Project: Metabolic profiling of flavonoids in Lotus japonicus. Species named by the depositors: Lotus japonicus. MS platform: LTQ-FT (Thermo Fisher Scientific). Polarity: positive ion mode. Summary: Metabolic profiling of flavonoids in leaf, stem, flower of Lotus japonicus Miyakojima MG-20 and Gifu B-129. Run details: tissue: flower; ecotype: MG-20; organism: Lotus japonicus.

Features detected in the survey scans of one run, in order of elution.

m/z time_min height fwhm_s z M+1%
324.1566 23.59 4.1e4 6 1 17
346.1332 23.63 1.0e5 10 1 15
284.2078 23.65 4.7e4 7 - -
819.2231 23.70 7.4e4 8 1 38
267.2370 23.72 2.9e4 56 - -
414.1411 23.74 1.2e5 9 1 21
250.2103 23.74 4.4e4 9 - -
325.1142 23.76 2.6e4 11 - -
441.2097 23.78 1.3e5 9 1 18
446.1651 23.79 9.2e4 10 1 19
272.1924 23.79 5.5e4 26 - -
595.1474 23.82 7.0e4 13 1 32
711.7716 23.84 2.6e4 11 - -
711.9720 23.84 2.3e4 11 - -
300.2028 23.87 3.8e4 4 - -
899.2083 23.87 3.8e4 10 1 41
505.3635 23.87 3.5e4 62 1 34
267.2370 23.87 2.5e4 7 - -
328.2342 23.89 7.5e4 3 - -
305.1582 23.90 1.3e5 4 - -
527.1395 23.90 3.9e4 8 1 22
261.1322 23.90 3.5e4 6 - -
522.1841 23.92 3.7e4 8 1 27
505.1574 23.92 2.9e4 8 1 28
356.0966 23.93 4.4e4 12 - -
351.1412 23.93 4.1e4 11 1 19
334.1145 23.95 6.3e4 12 1 13
250.2103 23.95 4.1e4 12 - -
284.2078 23.95 3.4e4 5 - -
306.1616 23.97 5.6e4 5 - -
795.1992 23.97 4.0e4 7 1 37
321.1322 23.99 4.4e4 6 - -
306.1615 24.01 6.3e4 10 - -
262.1295 24.01 2.7e4 13 - -
329.2376 24.03 8.6e4 18 - -
284.2078 24.03 3.5e4 4 - -
328.2294 24.03 2.7e4 10 - -
321.1322 24.09 5.3e4 13 1 15
295.2683 24.10 3.4e4 6 - -
250.2103 24.12 3.8e4 7 - -
262.1295 24.12 2.8e4 23 - -
540.6148 24.12 2.6e4 19 3 60
634.7285 24.15 3.3e4 10 - -
634.9292 24.17 4.8e4 10 - -
635.1298 24.17 4.6e4 9 - -
562.1361 24.18 4.3e4 8 1 29
295.2683 24.20 4.1e4 6 - -
284.2078 24.20 4.0e4 16 - -
387.1349 24.28 6.4e4 11 1 19
295.2684 24.28 3.9e4 8 - -
267.2371 24.28 2.6e4 41 - -
795.1995 24.31 9.8e4 8 1 40
426.5990 24.32 2.5e4 8 - -
260.1138 24.32 2.4e4 41 - -
283.1762 24.35 5.7e4 8 - -
413.1433 24.35 4.0e4 8 1 12
272.1924 24.37 5.1e4 8 - -
252.2179 24.39 5.6e4 21 - -
401.1506 24.46 3.3e4 9 1 16
784.1543 24.46 2.7e4 7 - -
643.1536 24.48 4.8e4 6 1 25
295.2685 24.48 4.3e4 10 - -
321.1193 24.48 3.2e4 5 - -
283.1763 24.50 4.7e4 11 - -
361.1120 24.50 3.1e4 7 - -
339.1300 24.50 2.7e4 7 - -
261.1319 24.51 3.7e4 7 1 10
250.2104 24.53 4.2e4 18 - -
847.2461 24.54 2.8e4 7 1 43
813.2979 24.56 7.6e4 6 1 37
453.2897 24.57 3.9e4 5 - -
464.2052 24.59 5.2e4 15 1 27
609.2687 24.59 3.5e4 9 1 33
768.3608 24.59 2.8e4 7 1 41
355.1881 24.59 2.5e4 14 - -
367.2245 24.59 2.5e4 12 - -
466.2209 24.61 7.9e4 16 1 25
487.2677 24.61 6.5e4 10 1 23
443.2411 24.61 4.1e4 11 - -
817.3728 24.62 3.4e4 7 2 95
557.2376 24.64 4.3e4 8 1 22
399.2146 24.64 4.2e4 13 1 21
261.1320 24.64 4.1e4 7 - -
478.9887 24.64 2.6e4 56 - -
461.1580 24.65 2.7e4 10 - -
483.2363 24.67 1.3e5 10 1 28
376.0340 24.68 2.7e4 49 - -
1007.3229 24.70 1.2e5 7 1 46
817.2718 24.70 5.7e4 19 1 42
550.2062 24.72 6.2e4 10 1 27
283.1763 24.72 3.6e4 11 - -
766.2715 24.73 1.4e5 8 1 32
543.2578 24.73 4.2e4 8 1 27
480.9860 24.73 3.4e4 82 - -
803.2291 24.75 3.4e4 14 1 43
562.1795 24.78 4.3e4 7 1 24
295.2685 24.78 4.2e4 13 - -
584.1618 24.78 2.7e4 8 1 23
448.1960 24.79 1.3e5 8 1 19
252.2180 24.83 5.8e4 11 - -
305.1583 24.86 7.7e4 5 - -
295.2684 24.89 4.3e4 28 - -
250.2104 24.89 4.0e4 11 - -
284.2078 24.89 3.7e4 7 - -
617.1508 24.90 4.9e4 40 1 34
252.2179 24.94 6.2e4 9 - -
272.1926 24.97 5.1e4 5 - -
576.1522 24.97 3.5e4 8 - -
382.1724 25.01 6.3e4 9 1 14
347.1351 25.01 4.2e4 9 - -
643.1538 25.01 2.6e4 8 1 27
387.1278 25.03 6.9e4 9 1 13
252.2179 25.04 6.1e4 6 - -
410.0921 25.04 5.7e4 8 1 18
261.1319 25.04 3.5e4 8 - -
526.1911 25.04 2.6e4 8 - -
613.1793 25.06 1.1e5 46 1 31
803.2283 25.08 5.6e4 8 1 33
250.2103 25.11 4.4e4 10 - -
635.1615 25.12 2.6e4 36 - -
267.2370 25.12 2.6e4 22 - -
505.3636 25.14 4.0e4 38 - -
811.4224 25.20 6.7e4 269 - -
305.1583 25.20 6.5e4 6 1 11
272.1924 25.22 5.5e4 28 - -
261.1319 25.22 3.7e4 8 - -
252.2179 25.23 6.3e4 19 - -
305.1583 25.26 5.4e4 12 - -
331.1037 25.28 8.2e4 9 1 13
375.0937 25.30 4.2e4 8 - -
284.2079 25.30 3.6e4 5 - -
300.2029 25.33 4.5e4 9 - -
284.2079 25.36 3.7e4 4 - -
389.0520 25.39 3.5e4 11 - -
469.3557 25.42 7.2e4 67 1 31
413.0187 25.42 5.6e4 11 1 13
328.2343 25.42 5.3e4 15 - -
300.2029 25.42 4.6e4 31 - -
405.0245 25.42 4.4e4 11 - -
365.1222 25.42 3.3e4 9 - -
564.1012 25.42 3.0e4 9 - -
391.2860 25.42 2.6e4 512 - -
250.2104 25.44 4.8e4 23 - -
284.2079 25.44 3.8e4 8 1 20
883.2136 25.44 3.8e4 15 - -
1125.6923 25.45 2.8e4 68 - -
814.9927 25.45 2.6e4 15 1 33
718.2955 25.47 5.4e4 7 1 28
723.2512 25.47 5.1e4 8 1 36
363.1413 25.47 5.0e4 11 - -
368.0968 25.47 3.8e4 11 1 19
521.2042 25.49 9.1e4 8 1 26
305.1583 25.49 5.0e4 8 - -
935.4091 25.49 3.2e4 8 2 86
376.0340 25.49 2.6e4 54 - -
346.1146 25.50 4.4e4 5 1 10
323.0750 25.53 6.3e4 7 1 17
272.1924 25.53 5.7e4 12 - -
318.1196 25.55 3.6e4 8 - -
409.1404 25.58 3.1e4 11 - -
387.1278 25.61 1.2e5 9 1 14
382.1723 25.61 9.1e4 9 1 16
347.1351 25.61 5.3e4 9 1 16
305.1582 25.62 4.1e4 4 - -
267.2370 25.66 2.7e4 11 - -
328.2343 25.67 4.8e4 103 - -
530.2844 25.69 5.0e4 9 1 23
401.1505 25.72 8.2e4 10 1 17
252.2179 25.77 6.1e4 23 - -
261.1319 25.78 3.3e4 21 - -
499.1468 25.81 8.3e4 8 1 20
305.1583 25.81 5.0e4 6 - -
433.9817 25.81 2.4e4 10 - -
434.2326 25.83 2.6e4 8 - -
252.2179 25.85 6.0e4 7 - -
505.3634 25.85 3.8e4 27 - -
521.2041 25.85 2.6e4 12 - -
514.2895 25.88 4.5e4 9 1 21
312.1665 25.89 2.6e4 6 - -
367.1379 25.89 2.5e4 9 - -
305.1582 25.91 4.4e4 5 - -
317.1220 25.91 3.5e4 9 - -
252.2179 25.92 5.9e4 18 - -
540.6147 25.92 2.6e4 48 - -
627.1584 26.02 1.3e5 9 1 29
327.2025 26.02 7.4e4 4 - -
649.1406 26.02 2.4e4 8 - -
250.2103 26.05 4.0e4 9 - -
365.1587 26.10 6.9e4 13 - -
479.0840 26.22 2.7e4 28 - -
272.1923 26.24 6.0e4 4 - -
789.2120 26.24 5.9e4 8 1 34
252.2179 26.25 5.2e4 5 - -
483.1517 26.27 2.6e4 9 - -
250.2103 26.30 4.1e4 11 - -
272.1924 26.31 5.4e4 6 - -
252.2179 26.31 5.3e4 6 - -
332.1353 26.31 4.5e4 10 1 16
449.1098 26.36 2.6e4 27 - -
543.2673 26.41 3.3e4 7 1 25
